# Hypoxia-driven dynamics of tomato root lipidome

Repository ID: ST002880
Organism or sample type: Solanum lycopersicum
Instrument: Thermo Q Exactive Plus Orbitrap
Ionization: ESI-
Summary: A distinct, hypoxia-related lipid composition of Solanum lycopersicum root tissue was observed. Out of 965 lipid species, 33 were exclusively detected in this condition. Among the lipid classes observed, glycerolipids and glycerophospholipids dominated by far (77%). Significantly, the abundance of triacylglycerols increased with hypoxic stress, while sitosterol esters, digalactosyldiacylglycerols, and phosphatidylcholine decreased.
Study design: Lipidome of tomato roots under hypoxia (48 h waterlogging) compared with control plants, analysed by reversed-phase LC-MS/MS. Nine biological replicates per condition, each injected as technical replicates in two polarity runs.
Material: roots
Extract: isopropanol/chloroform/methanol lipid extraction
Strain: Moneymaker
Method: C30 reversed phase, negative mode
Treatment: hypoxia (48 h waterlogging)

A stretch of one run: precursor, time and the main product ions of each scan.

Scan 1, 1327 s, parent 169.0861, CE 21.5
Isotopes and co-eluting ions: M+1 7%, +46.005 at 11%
{"mz_values": [57.040, 71.049, 93.012, 97.064, 125.059, 125.096, 164.919, 169.086], "intensity_values": [5, 13, 4, 7, 13, 100, 4, 43]}

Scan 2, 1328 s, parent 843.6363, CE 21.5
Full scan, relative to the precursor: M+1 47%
{"mz_values": [70.986, 123.850, 146.932, 179.908, 202.162, 294.323, 295.229, 296.231, 311.108, 438.814], "intensity_values": [100, 18, 15, 18, 20, 19, 21, 21, 16, 21]}

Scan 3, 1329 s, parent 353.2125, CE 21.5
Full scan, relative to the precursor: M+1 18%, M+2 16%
{"mz_values": [53.398, 68.538, 69.900, 353.212], "intensity_values": [3, 3, 37, 100]}

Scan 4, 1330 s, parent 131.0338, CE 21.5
{"mz_values": [85.028, 85.065, 87.044, 99.924, 113.925, 131.034], "intensity_values": [7, 12, 58, 22, 100, 27]}

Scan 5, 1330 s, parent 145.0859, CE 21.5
{"mz_values": [71.051, 71.055, 83.049, 99.080, 99.924, 100.932, 101.059, 101.933, 115.919, 116.919, 116.927, 132.922, 145.086], "intensity_values": [1, 3, 9, 3, 4, 40, 8, 4, 100, 11, 3, 2, 5]}

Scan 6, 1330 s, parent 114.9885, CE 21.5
{"mz_values": [57.036, 61.972, 68.994, 97.930, 99.924, 103.094], "intensity_values": [3, 2, 34, 14, 100, 3]}

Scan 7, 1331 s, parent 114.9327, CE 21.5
{"mz_values": [68.994, 71.012, 97.930, 99.924, 114.933], "intensity_values": [23, 2, 10, 59, 100]}

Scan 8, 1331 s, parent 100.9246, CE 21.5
{"mz_values": [99.924, 100.899, 100.925, 100.932, 100.966, 101.023], "intensity_values": [32, 1, 34, 100, 1, 1]}

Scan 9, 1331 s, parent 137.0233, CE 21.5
{"mz_values": [93.033, 137.023], "intensity_values": [88, 100]}

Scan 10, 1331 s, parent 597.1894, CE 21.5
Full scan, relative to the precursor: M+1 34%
{"mz_values": [88.107, 100.932, 112.984, 115.919, 158.975, 215.187, 356.729, 359.740], "intensity_values": [4, 14, 11, 40, 100, 5, 5, 5]}

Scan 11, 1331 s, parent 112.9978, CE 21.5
{"mz_values": [59.049, 68.994], "intensity_values": [1, 100]}

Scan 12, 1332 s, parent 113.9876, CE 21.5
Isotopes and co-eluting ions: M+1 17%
{"mz_values": [68.994, 69.998, 97.930, 113.988], "intensity_values": [100, 92, 17, 21]}

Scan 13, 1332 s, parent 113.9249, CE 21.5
{"mz_values": [59.049, 68.994, 69.998, 97.930, 111.077, 113.925], "intensity_values": [3, 84, 78, 11, 2, 100]}

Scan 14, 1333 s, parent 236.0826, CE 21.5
{"mz_values": [61.887, 77.934, 91.930, 103.919, 144.153, 145.931, 174.009, 176.025, 178.040, 203.940, 204.939, 236.082], "intensity_values": [7, 7, 28, 23, 9, 9, 27, 82, 100, 15, 10, 21]}

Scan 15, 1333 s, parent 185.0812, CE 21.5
{"mz_values": [70.083, 97.065, 123.080, 125.096, 140.899, 141.091, 156.894, 167.070, 185.081], "intensity_values": [8, 9, 11, 26, 31, 100, 55, 8, 80]}

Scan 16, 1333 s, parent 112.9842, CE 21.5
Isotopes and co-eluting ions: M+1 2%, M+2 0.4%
{"mz_values": [59.049, 68.994, 71.019, 112.984], "intensity_values": [1, 100, 1, 9]}

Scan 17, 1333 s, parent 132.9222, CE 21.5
{"mz_values": [100.932, 115.919, 116.919, 132.922], "intensity_values": [7, 100, 5, 18]}

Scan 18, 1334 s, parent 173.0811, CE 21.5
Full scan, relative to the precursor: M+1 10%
{"mz_values": [55.916, 59.012, 99.924, 111.080, 115.919, 116.927, 129.091, 129.878, 145.972, 173.081], "intensity_values": [3, 8, 7, 58, 11, 10, 4, 4, 3, 100]}

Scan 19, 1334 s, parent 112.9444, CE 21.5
{"mz_values": [59.049, 68.994], "intensity_values": [2, 100]}

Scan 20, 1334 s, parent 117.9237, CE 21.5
{"mz_values": [99.924, 100.925, 101.923, 117.927], "intensity_values": [64, 11, 3, 100]}

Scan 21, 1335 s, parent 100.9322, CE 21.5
{"mz_values": [99.924, 100.903, 100.925, 100.932, 100.965, 101.023], "intensity_values": [33, 1, 36, 100, 1, 1]}

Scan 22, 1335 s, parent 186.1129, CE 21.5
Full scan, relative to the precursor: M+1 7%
{"mz_values": [68.923, 68.927, 97.117, 125.096, 142.897, 158.892, 186.113], "intensity_values": [10, 54, 2, 62, 6, 9, 100]}

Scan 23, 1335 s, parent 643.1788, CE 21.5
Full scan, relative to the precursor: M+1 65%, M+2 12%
{"mz_values": [100.932, 115.919, 158.975, 223.012], "intensity_values": [23, 54, 100, 3]}

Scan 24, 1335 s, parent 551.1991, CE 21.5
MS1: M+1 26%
{"mz_values": [68.994, 112.984, 325.335], "intensity_values": [8, 100, 4]}

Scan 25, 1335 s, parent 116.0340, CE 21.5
{"mz_values": [73.028, 99.924, 100.924], "intensity_values": [4, 100, 4]}

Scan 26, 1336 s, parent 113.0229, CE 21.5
{"mz_values": [59.049, 68.994], "intensity_values": [1, 100]}

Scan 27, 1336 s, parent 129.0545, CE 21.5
{"mz_values": [73.908, 85.028, 99.924, 126.059, 129.054], "intensity_values": [22, 100, 87, 27, 32]}

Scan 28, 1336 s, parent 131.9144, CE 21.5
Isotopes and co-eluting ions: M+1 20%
{"mz_values": [63.072, 99.924, 100.926, 100.932, 115.919], "intensity_values": [1, 8, 1, 6, 100]}

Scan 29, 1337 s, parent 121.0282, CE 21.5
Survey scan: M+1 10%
{"mz_values": [55.079, 94.028, 106.110, 121.028], "intensity_values": [2, 5, 2, 100]}

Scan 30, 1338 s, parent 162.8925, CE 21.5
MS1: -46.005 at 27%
{"mz_values": [60.959, 68.995, 68.999, 101.923, 118.991, 119.049, 162.893], "intensity_values": [2, 39, 8, 3, 8, 4, 100]}

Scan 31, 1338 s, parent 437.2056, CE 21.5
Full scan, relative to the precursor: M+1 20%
{"mz_values": [64.015, 68.994, 112.984, 118.077, 240.300], "intensity_values": [3, 5, 100, 4, 3]}

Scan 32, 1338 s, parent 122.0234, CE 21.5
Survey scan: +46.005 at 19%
{"mz_values": [68.950, 94.028, 122.023], "intensity_values": [100, 20, 60]}

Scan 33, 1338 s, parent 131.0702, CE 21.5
{"mz_values": [60.057, 85.064, 87.044, 99.924, 113.023, 113.925, 125.126, 131.070], "intensity_values": [7, 13, 53, 41, 11, 100, 6, 39]}

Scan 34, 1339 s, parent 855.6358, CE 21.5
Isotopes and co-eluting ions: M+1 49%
{"mz_values": [68.927, 70.247, 112.593, 114.659, 119.396, 143.298, 222.314, 266.111, 415.979], "intensity_values": [12, 100, 13, 13, 11, 13, 12, 15, 17]}

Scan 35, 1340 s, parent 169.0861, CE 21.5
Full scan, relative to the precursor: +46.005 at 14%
{"mz_values": [51.021, 70.988, 71.049, 95.088, 97.064, 104.983, 123.079, 125.059, 125.096, 169.086], "intensity_values": [4, 23, 6, 3, 6, 4, 4, 8, 100, 42]}

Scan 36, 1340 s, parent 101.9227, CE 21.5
{"mz_values": [57.033, 71.002, 71.006, 91.091, 99.924, 101.923], "intensity_values": [4, 5, 8, 3, 100, 78]}

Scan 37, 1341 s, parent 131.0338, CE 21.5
{"mz_values": [59.033, 85.065, 87.044, 91.902, 98.937, 99.924, 113.023, 113.925, 131.034], "intensity_values": [5, 19, 36, 5, 6, 35, 6, 100, 25]}

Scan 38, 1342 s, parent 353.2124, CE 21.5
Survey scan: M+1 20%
{"mz_values": [91.110, 99.104, 206.036, 296.365, 353.212], "intensity_values": [3, 4, 3, 4, 100]}

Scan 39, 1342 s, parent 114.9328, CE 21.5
{"mz_values": [68.994, 86.975, 97.930, 99.924, 114.933], "intensity_values": [22, 1, 9, 55, 100]}

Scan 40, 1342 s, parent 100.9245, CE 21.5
{"mz_values": [99.924, 100.897, 100.902, 100.925, 100.932, 100.966], "intensity_values": [34, 1, 1, 32, 100, 1]}

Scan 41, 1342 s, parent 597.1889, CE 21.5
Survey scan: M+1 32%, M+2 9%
{"mz_values": [68.994, 100.932, 112.984, 115.919, 158.974, 508.696], "intensity_values": [3, 17, 15, 45, 100, 2]}

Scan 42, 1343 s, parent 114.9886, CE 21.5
{"mz_values": [68.994, 71.012, 97.930, 97.936, 99.924], "intensity_values": [22, 2, 13, 2, 100]}

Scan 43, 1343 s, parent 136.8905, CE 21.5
{"mz_values": [53.018, 93.033, 97.103, 118.859, 136.891], "intensity_values": [3, 30, 3, 3, 100]}

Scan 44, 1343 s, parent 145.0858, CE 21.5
{"mz_values": [83.049, 99.924, 100.932, 101.059, 101.932, 115.919, 116.919, 116.927, 145.086], "intensity_values": [4, 6, 68, 5, 8, 100, 11, 5, 3]}

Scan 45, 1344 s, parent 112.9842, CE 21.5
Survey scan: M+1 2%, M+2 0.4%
{"mz_values": [59.049, 68.994, 70.878, 112.984], "intensity_values": [1, 100, 1, 10]}

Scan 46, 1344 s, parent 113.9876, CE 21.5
{"mz_values": [57.033, 59.048, 68.994, 69.998, 70.028, 70.880, 97.930, 113.988], "intensity_values": [4, 3, 100, 87, 3, 11, 15, 10]}

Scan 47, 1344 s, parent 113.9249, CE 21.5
{"mz_values": [56.997, 57.033, 59.049, 68.994, 69.998, 97.930, 113.925], "intensity_values": [1, 1, 3, 69, 61, 13, 100]}

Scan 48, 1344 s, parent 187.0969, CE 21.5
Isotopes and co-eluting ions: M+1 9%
{"mz_values": [59.012, 97.065, 99.925, 115.919, 125.096, 126.099, 142.897, 143.070, 143.106, 143.898, 158.892, 159.893, 169.085, 187.097], "intensity_values": [2, 2, 2, 1, 45, 2, 8, 1, 3, 10, 13, 16, 2, 100]}

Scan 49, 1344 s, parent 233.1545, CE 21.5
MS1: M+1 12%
{"mz_values": [83.049, 97.064, 159.065, 162.003, 168.804, 195.849, 200.939, 201.939, 233.154], "intensity_values": [1, 1, 2, 1, 1, 1, 2, 3, 100]}

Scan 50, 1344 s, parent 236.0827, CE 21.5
{"mz_values": [91.930, 103.919, 107.924, 133.977, 174.009, 176.024, 178.040, 190.927, 203.941, 204.941, 236.083], "intensity_values": [20, 17, 11, 8, 16, 77, 100, 9, 9, 10, 24]}

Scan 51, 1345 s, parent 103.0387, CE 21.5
{"mz_values": [57.033, 59.049, 99.924, 100.924, 103.038], "intensity_values": [100, 29, 16, 25, 32]}

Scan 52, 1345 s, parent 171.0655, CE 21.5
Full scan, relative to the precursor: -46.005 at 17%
{"mz_values": [65.015, 77.980, 96.918, 109.064, 111.080, 127.075, 127.112, 171.065], "intensity_values": [9, 10, 9, 13, 20, 100, 13, 65]}

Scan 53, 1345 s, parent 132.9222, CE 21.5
{"mz_values": [100.932, 115.919, 116.919, 132.922], "intensity_values": [8, 100, 5, 20]}

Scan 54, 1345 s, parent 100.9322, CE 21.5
{"mz_values": [99.924, 100.925, 100.932, 100.967], "intensity_values": [28, 31, 100, 1]}

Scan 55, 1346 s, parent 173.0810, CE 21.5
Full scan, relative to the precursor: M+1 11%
{"mz_values": [59.012, 99.925, 100.932, 111.080, 115.919, 116.927, 127.112, 127.956, 129.054, 129.091, 129.878, 131.981, 173.081], "intensity_values": [7, 12, 3, 51, 8, 9, 2, 2, 5, 5, 6, 2, 100]}

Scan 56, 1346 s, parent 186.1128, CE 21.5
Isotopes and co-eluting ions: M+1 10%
{"mz_values": [59.894, 63.975, 70.896, 70.899, 115.919, 125.096, 139.888, 141.904, 142.897, 158.892, 186.113], "intensity_values": [2, 2, 4, 9, 2, 63, 2, 3, 10, 13, 100]}

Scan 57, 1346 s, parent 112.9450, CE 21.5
{"mz_values": [59.049, 68.994], "intensity_values": [1, 100]}

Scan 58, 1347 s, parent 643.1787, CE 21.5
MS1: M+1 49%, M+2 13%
{"mz_values": [69.917, 99.941, 100.932, 115.919, 158.974, 185.049, 275.095], "intensity_values": [2, 2, 24, 46, 100, 2, 2]}

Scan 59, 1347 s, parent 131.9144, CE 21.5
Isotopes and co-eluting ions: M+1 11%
{"mz_values": [99.924, 100.932, 115.919], "intensity_values": [6, 7, 100]}

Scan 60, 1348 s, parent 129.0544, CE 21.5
{"mz_values": [83.049, 85.028, 99.924, 101.022, 129.054], "intensity_values": [30, 100, 85, 35, 49]}

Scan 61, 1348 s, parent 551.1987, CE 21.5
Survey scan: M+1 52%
{"mz_values": [68.994, 71.020, 94.975, 97.083, 112.984, 129.054, 347.071, 389.226, 404.859, 410.218, 491.109], "intensity_values": [11, 8, 2, 2, 100, 2, 2, 2, 2, 2, 2]}

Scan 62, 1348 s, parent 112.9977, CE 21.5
{"mz_values": [59.049, 68.994], "intensity_values": [2, 100]}

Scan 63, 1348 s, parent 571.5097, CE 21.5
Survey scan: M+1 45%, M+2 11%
{"mz_values": [69.980, 527.520, 571.510], "intensity_values": [2, 9, 100]}

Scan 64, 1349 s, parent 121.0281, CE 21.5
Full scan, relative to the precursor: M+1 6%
{"mz_values": [70.929, 88.943, 94.029, 105.862, 111.843, 121.028], "intensity_values": [2, 2, 3, 2, 2, 100]}

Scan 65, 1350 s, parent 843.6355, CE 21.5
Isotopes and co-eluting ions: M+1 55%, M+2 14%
{"mz_values": [106.118, 114.925, 115.920, 150.897, 158.975, 189.160, 207.205, 208.993, 421.912, 746.811], "intensity_values": [63, 51, 65, 57, 100, 54, 59, 50, 65, 65]}

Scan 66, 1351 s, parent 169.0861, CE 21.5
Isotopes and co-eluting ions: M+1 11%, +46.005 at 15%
{"mz_values": [69.033, 71.049, 97.065, 123.080, 125.059, 125.096, 126.100, 169.086], "intensity_values": [4, 8, 5, 4, 10, 100, 4, 37]}

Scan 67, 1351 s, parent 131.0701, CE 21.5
{"mz_values": [59.012, 85.065, 87.044, 98.937, 99.924, 113.925, 115.132, 131.070], "intensity_values": [8, 12, 43, 10, 45, 100, 6, 32]}

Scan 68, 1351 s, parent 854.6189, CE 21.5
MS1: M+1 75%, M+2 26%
{"mz_values": [96.966, 100.932, 115.919, 145.838, 158.974, 219.271, 453.902], "intensity_values": [1, 16, 42, 1, 100, 4, 2]}

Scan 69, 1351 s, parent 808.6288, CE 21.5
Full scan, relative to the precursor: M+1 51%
{"mz_values": [68.994, 112.984, 155.922, 169.084, 426.448, 647.662], "intensity_values": [10, 100, 2, 2, 2, 2]}

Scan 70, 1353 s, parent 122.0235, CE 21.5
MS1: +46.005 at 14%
{"mz_values": [54.955, 77.038, 94.028, 122.023], "intensity_values": [5, 5, 33, 100]}

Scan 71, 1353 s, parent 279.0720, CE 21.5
{"mz_values": [104.910, 109.063, 111.029, 129.018], "intensity_values": [51, 47, 55, 100]}

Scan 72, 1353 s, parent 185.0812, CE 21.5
{"mz_values": [73.042, 76.880, 123.080, 125.096, 127.888, 134.086, 138.889, 140.899, 141.091, 156.894, 185.081], "intensity_values": [8, 8, 19, 44, 10, 9, 10, 53, 100, 78, 76]}

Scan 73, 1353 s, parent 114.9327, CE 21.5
{"mz_values": [68.994, 71.012, 97.930, 99.924, 114.933], "intensity_values": [28, 2, 13, 63, 100]}

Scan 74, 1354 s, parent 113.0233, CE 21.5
{"mz_values": [59.049, 68.965, 68.994], "intensity_values": [1, 4, 100]}

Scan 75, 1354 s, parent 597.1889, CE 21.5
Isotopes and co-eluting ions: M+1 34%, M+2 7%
{"mz_values": [63.041, 100.932, 112.984, 115.919, 158.974, 307.267, 391.199], "intensity_values": [3, 20, 15, 42, 100, 3, 3]}

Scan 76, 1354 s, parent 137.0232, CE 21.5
{"mz_values": [93.033, 108.020, 108.061, 137.023], "intensity_values": [68, 25, 8, 100]}

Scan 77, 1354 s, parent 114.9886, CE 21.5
{"mz_values": [54.995, 68.994, 70.970, 71.049, 95.938, 97.930, 99.924, 114.989], "intensity_values": [2, 28, 12, 4, 2, 12, 100, 3]}

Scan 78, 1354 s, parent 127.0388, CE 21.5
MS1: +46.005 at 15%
{"mz_values": [83.049, 102.049, 127.039], "intensity_values": [100, 45, 82]}

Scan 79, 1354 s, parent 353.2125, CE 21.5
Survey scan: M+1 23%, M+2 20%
{"mz_values": [100.046, 128.008, 191.025, 213.868, 272.015, 353.212], "intensity_values": [4, 3, 3, 3, 3, 100]}

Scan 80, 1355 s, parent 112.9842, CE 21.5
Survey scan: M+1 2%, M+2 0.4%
{"mz_values": [59.049, 68.994, 70.878, 112.984], "intensity_values": [1, 100, 1, 10]}

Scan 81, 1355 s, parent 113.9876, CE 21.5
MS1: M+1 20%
{"mz_values": [57.033, 59.049, 68.994, 69.998, 85.988, 97.930, 113.987], "intensity_values": [3, 4, 100, 85, 2, 14, 18]}

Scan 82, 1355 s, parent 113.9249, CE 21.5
{"mz_values": [59.049, 68.994, 69.998, 97.930, 106.947, 113.925], "intensity_values": [3, 79, 69, 12, 2, 100]}

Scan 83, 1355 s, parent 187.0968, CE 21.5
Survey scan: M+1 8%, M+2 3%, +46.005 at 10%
{"mz_values": [59.012, 99.924, 113.925, 115.919, 125.060, 125.096, 126.099, 142.897, 143.070, 143.107, 143.898, 158.892, 159.893, 187.097], "intensity_values": [2, 2, 2, 1, 2, 48, 2, 4, 3, 2, 4, 5, 6, 100]}

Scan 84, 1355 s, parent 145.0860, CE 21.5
{"mz_values": [80.097, 83.049, 99.080, 99.924, 100.932, 101.059, 101.932, 115.919, 116.920, 116.927, 145.086], "intensity_values": [1, 8, 3, 5, 49, 9, 5, 100, 14, 3, 4]}

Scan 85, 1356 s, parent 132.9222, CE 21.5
{"mz_values": [100.932, 115.919, 116.920, 132.922], "intensity_values": [6, 100, 4, 19]}

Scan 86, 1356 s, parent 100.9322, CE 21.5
{"mz_values": [99.924, 100.898, 100.925, 100.932], "intensity_values": [37, 1, 36, 100]}

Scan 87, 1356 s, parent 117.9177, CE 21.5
{"mz_values": [55.001, 88.088, 88.929, 99.924, 100.924, 101.922, 117.918], "intensity_values": [2, 2, 2, 100, 18, 5, 35]}

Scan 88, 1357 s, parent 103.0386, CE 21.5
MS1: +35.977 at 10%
{"mz_values": [57.033, 59.012, 59.049, 100.924, 103.039], "intensity_values": [100, 8, 15, 25, 41]}

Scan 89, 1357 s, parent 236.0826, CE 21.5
{"mz_values": [56.049, 91.930, 99.115, 103.919, 107.925, 108.070, 133.977, 135.993, 174.009, 176.024, 178.040, 194.035, 204.939, 236.083], "intensity_values": [7, 32, 7, 23, 7, 8, 11, 8, 27, 75, 100, 7, 11, 25]}

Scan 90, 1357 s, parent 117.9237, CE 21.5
{"mz_values": [99.924, 100.008, 100.924, 101.923, 110.963, 117.927], "intensity_values": [58, 1, 9, 2, 1, 100]}

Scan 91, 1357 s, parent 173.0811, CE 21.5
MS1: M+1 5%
{"mz_values": [59.012, 73.012, 99.924, 111.080, 115.919, 116.927, 127.111, 129.055, 129.091, 152.917, 173.081], "intensity_values": [7, 3, 6, 53, 10, 10, 3, 5, 4, 2, 100]}
